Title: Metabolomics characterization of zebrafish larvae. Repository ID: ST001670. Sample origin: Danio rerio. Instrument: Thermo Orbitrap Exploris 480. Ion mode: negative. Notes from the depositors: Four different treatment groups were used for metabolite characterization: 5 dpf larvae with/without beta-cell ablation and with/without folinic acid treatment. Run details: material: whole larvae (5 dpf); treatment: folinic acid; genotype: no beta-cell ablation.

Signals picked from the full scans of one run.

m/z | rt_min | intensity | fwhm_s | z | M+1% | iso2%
180.931 | 9.03 | 7.2e4 | 24 | - | - | -
187.001 | 9.04 | 1.3e5 | 8 | - | - | -
252.039 | 9.05 | 8.0e4 | 8 | - | - | -
114.980 | 9.08 | 5.0e4 | 5 | - | - | -
226.937 | 9.11 | 2.6e5 | 15 | - | - | -
310.898 | 9.11 | 2.0e5 | 10 | - | - | -
604.829 | 9.11 | 1.3e5 | 5 | - | - | -
142.968 | 9.11 | 8.9e4 | 13 | - | - | -
307.898 | 9.11 | 8.3e4 | 4 | - | - | -
409.915 | 9.11 | 5.2e4 | 5 | - | - | -
606.862 | 9.11 | 4.9e4 | 4 | - | - | -
129.955 | 9.12 | 2.8e5 | 14 | - | - | -
145.969 | 9.12 | 7.4e4 | 4 | - | - | -
410.873 | 9.12 | 5.6e4 | 12 | - | - | -
157.010 | 9.12 | 5.2e4 | 5 | - | - | -
419.891 | 9.13 | 4.3e5 | 9 | - | - | -
424.889 | 9.13 | 3.5e5 | 11 | - | - | -
552.896 | 9.13 | 3.3e5 | 9 | - | - | -
650.874 | 9.13 | 2.2e5 | 9 | - | - | -
727.838 | 9.13 | 2.1e5 | 9 | - | - | -
631.859 | 9.13 | 2.0e5 | 9 | - | - | -
615.845 | 9.13 | 1.9e5 | 9 | - | - | -
729.836 | 9.13 | 1.7e5 | 8 | - | - | -
825.815 | 9.13 | 1.5e5 | 8 | - | - | -
811.797 | 9.13 | 1.5e5 | 9 | - | - | -
421.889 | 9.13 | 1.5e5 | 9 | - | - | -
713.822 | 9.13 | 1.4e5 | 8 | - | - | -
318.914 | 9.13 | 1.3e5 | 8 | - | - | -
223.937 | 9.13 | 1.3e5 | 6 | - | - | -
827.813 | 9.13 | 1.3e5 | 8 | - | - | -
786.785 | 9.13 | 1.2e5 | 9 | - | - | -
126.955 | 9.13 | 1.2e5 | 13 | - | - | -
748.850 | 9.13 | 1.2e5 | 12 | - | - | -
518.909 | 9.13 | 1.1e5 | 13 | - | - | -
814.798 | 9.13 | 1.1e5 | 9 | - | - | -
71.876 | 9.13 | 1.1e5 | 5 | - | - | -
674.794 | 9.13 | 9.8e4 | 5 | - | - | -
619.844 | 9.13 | 9.4e4 | 10 | - | - | -
127.958 | 9.13 | 7.9e4 | 13 | - | - | -
717.821 | 9.13 | 7.8e4 | 9 | - | - | -
